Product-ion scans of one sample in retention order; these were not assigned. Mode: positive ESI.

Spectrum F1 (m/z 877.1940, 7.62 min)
mz              norm. int. [%]
541.119         100
542.120         51
467.098         37
543.118         33
359.048         31
433.070         29
468.098         17
615.139         12
434.071         11
544.118         11
469.096         10
360.049         9
616.140         7
435.069         6
361.047         5
617.139         4

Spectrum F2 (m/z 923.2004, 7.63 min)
mz              norm. int. [%]
541.119         100
855.212         59
542.120         49
856.211         45
359.048         39
433.070         39
857.210         38
543.118         34
467.097         31
858.211         20
434.070         15
468.098         14
615.140         11
544.118         11
360.048         10
435.069         9
859.206         7
469.097         7
361.046         7
616.138         6
617.138         5
285.026         4

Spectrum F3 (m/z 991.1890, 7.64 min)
mz              norm. int. [%]
855.211         100
856.211         83
857.210         66
858.209         32
859.207         11
541.120         9
433.071         4

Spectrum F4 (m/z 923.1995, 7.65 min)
mz              norm. int. [%]
541.119         100
855.210         59
856.212         48
542.120         46
433.070         38
359.049         38
467.098         37
857.210         36
543.117         35
858.210         21
468.098         15
434.072         13
615.138         11
360.049         10
544.118         10
469.097         9
435.068         9
859.208         7
616.139         7
361.047         6
617.137         5
285.026         4

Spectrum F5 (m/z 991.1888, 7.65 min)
mz              norm. int. [%]
855.211         100
856.212         86
857.211         65
858.210         34
859.211         12
541.120         7
467.096         4
359.048         4
860.213         4

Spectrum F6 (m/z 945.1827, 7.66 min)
mz              norm. int. [%]
541.119         100
542.119         48
467.097         46
433.072         42
543.117         37
359.049         31
468.097         20
434.071         15
360.048         15
544.116         12
615.139         11
469.097         11
857.210         10
435.072         10
858.213         8
616.139         7
361.043         5
617.142         4
856.220         4

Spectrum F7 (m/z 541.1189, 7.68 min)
mz              norm. int. [%]
541.118         100
184.868         2
284.284         2
301.043         2
256.250         2
299.050         2
311.282         1
300.048         1
104.963         1
167.033         1
186.974         1
147.041         1
149.024         1
283.250         1
172.959         1
158.941         1
240.952         1
538.587         1
539.280         1
323.151         1
223.050         1

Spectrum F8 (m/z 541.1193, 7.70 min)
mz              norm. int. [%]
541.119         100
299.050         2
301.047         2
256.251         1
104.963         1
323.145         1
172.958         1
311.285         1
346.969         1
283.038         1
158.943         1
241.077         1
300.050         1
283.257         1
149.020         1
90.946          1
200.932         1
186.975         1
132.959         1
240.950         1

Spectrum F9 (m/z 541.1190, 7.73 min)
mz              norm. int. [%]
541.119         100
149.020         2
172.958         2
301.051         2
299.051         2
186.978         2
300.048         1
184.869         1
158.942         1
151.017         1
256.251         1
283.251         1
417.030         1
104.963         1
311.283         1
346.965         1
90.946          1
176.993         1
167.035         1
309.113         1
323.153         1
254.963         1

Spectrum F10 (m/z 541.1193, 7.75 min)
mz              norm. int. [%]
541.118         100
299.047         1
172.957         1
301.049         1
300.049         1
149.023         1
104.964         1
158.939         1
184.867         1
175.012         1

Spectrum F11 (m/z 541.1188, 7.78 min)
mz              norm. int. [%]
541.119         100
301.049         2
172.958         1
299.049         1
300.048         1
184.871         1
149.024         1
104.965         1
90.947          1

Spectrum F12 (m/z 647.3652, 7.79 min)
mz              norm. int. [%]
647.366         100
608.420         6
90.947          2
172.959         2
158.943         2
226.934         2
200.932         2
645.503         1
228.968         1
184.871         1
645.346         1
609.418         1
644.604         1
104.966         1
254.971         1
645.408         1
186.974         1
268.985         1
177.031         1
176.990         1

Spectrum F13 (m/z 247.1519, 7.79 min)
mz              norm. int. [%]
124.061         100
148.063         26
107.033         10
83.029          9
165.095         6

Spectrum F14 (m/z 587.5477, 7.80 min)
mz              norm. int. [%]
587.548         100
519.259         22
520.265         8
585.528         5
104.964         2
90.946          2
184.867         1
521.268         1
172.963         1
584.396         1
156.965         1
474.306         1
226.938         1
254.972         1
437.199         1

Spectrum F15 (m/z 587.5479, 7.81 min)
mz              norm. int. [%]
587.548         100
519.258         18
585.533         7
520.264         6
521.262         2
172.959         1
186.977         1
104.962         1
474.316         1
585.454         1
177.031         1

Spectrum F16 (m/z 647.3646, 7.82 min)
mz              norm. int. [%]
647.364         100
608.421         42
609.426         12
645.494         7
172.959         7
645.555         7
184.869         7
90.946          6
214.950         5
519.269         5
587.549         5
104.963         4
226.936         4
645.353         4
240.949         4
610.426         4
588.542         3
586.535         3
230.914         3
186.973         3

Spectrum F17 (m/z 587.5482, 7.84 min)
mz              norm. int. [%]
587.548         100
519.258         15
520.263         5
585.531         3
585.447         1
521.269         1
104.964         1
90.946          1
214.951         1

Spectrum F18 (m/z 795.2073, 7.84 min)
mz              norm. int. [%]
795.208         100
237.065         7
357.060         7
355.062         6
240.952         5
359.019         5
356.065         5
299.049         4
238.066         3
373.094         3
301.052         2
361.009         2
431.079         2
172.963         2
647.366         2
300.051         2
341.007         2
200.932         2
239.064         2
793.431         2
240.071         2
371.101         2

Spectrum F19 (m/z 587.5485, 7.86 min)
mz              norm. int. [%]
587.548         100
519.258         12
520.264         4
585.530         2
585.448         1
104.964         1
172.960         1
521.264         1
475.314         1

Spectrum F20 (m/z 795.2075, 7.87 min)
mz              norm. int. [%]
795.206         100
355.061         8
357.064         8
361.017         6
237.063         5
299.049         4
130.133         4
186.974         4
356.065         4
238.065         4
214.950         4
359.019         4
371.089         3
286.002         3
172.959         3
793.438         3
254.969         2
431.084         2
360.020         2
223.044         2
239.062         2
415.028         2

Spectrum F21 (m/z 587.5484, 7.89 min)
mz              norm. int. [%]
587.548         100
519.259         10
520.262         4
585.450         1
585.532         1
104.963         1
521.263         1
474.308         1

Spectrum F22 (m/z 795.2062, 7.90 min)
mz              norm. int. [%]
795.206         100
357.060         7
237.064         6
355.059         5
356.062         5
359.021         4
238.063         4
239.061         4
299.049         3
371.087         3
361.015         3
225.026         2
793.427         2
284.996         2
431.084         2
285.997         2
300.051         2
282.038         2
358.060         2
158.943         2
373.092         2
301.051         2

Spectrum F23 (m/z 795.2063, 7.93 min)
mz              norm. int. [%]
795.206         100
237.062         10
357.062         8
355.064         7
299.050         6
356.061         6
361.018         5
239.060         5
359.022         4
238.064         4
431.081         4
284.998         4
301.051         3
360.019         3
371.095         3
300.052         3
429.078         2
225.028         2
373.087         2
341.007         2
286.998         2
223.048         2

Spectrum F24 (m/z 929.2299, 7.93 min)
mz              norm. int. [%]
929.230         100
795.206         42
796.207         28
797.203         15
355.062         13
356.062         10
357.059         10
798.207         7
359.019         6
299.050         6
371.091         6
431.084         5
361.016         4
223.047         4
284.999         4
373.086         4
799.208         4
429.084         3
360.020         3
300.051         3
301.046         3
430.086         2

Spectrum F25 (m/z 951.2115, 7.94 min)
mz              norm. int. [%]
541.118         100
542.119         50
433.070         41
543.118         34
467.097         30
615.138         21
507.091         14
616.139         14
434.070         14
544.116         13
468.098         12
617.137         11
469.093         8
435.070         7
359.048         7
797.205         6
508.092         5
798.205         5

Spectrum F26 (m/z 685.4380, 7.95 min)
mz              norm. int. [%]
685.438         100

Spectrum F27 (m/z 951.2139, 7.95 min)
mz              norm. int. [%]
541.119         100
542.119         48
433.070         33
543.118         32
467.098         29
615.140         19
434.070         15
616.141         13
468.099         13
507.091         12
544.117         11
469.095         9
435.068         8
617.139         7
359.048         7
508.091         6
798.209         4

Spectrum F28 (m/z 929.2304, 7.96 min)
mz              norm. int. [%]
929.232         100
795.206         19
355.061         18
796.207         14
356.061         9
797.206         9
357.060         8
299.051         7
359.019         6
371.093         5
360.022         4
361.016         4
372.094         4
373.092         3
430.084         3
284.997         3
431.081         3
429.086         3
223.049         3
798.208         2
301.048         2
358.061         2

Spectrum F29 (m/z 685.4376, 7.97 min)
mz              norm. int. [%]
685.437         100
647.362         1

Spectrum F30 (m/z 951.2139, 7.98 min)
mz              norm. int. [%]
541.119         100
542.120         51
433.070         37
543.118         33
467.098         28
615.139         21
434.070         14
468.097         13
507.092         13
616.140         12
544.118         10
617.140         9
435.068         8
469.097         7
359.048         6
508.091         6
509.089         4

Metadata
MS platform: impact HD
Preparation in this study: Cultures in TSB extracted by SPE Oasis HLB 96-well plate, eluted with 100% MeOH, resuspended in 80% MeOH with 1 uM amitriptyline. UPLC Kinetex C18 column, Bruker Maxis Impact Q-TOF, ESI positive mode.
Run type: pooled QC
Study: Human Skin Microbiome Isolates
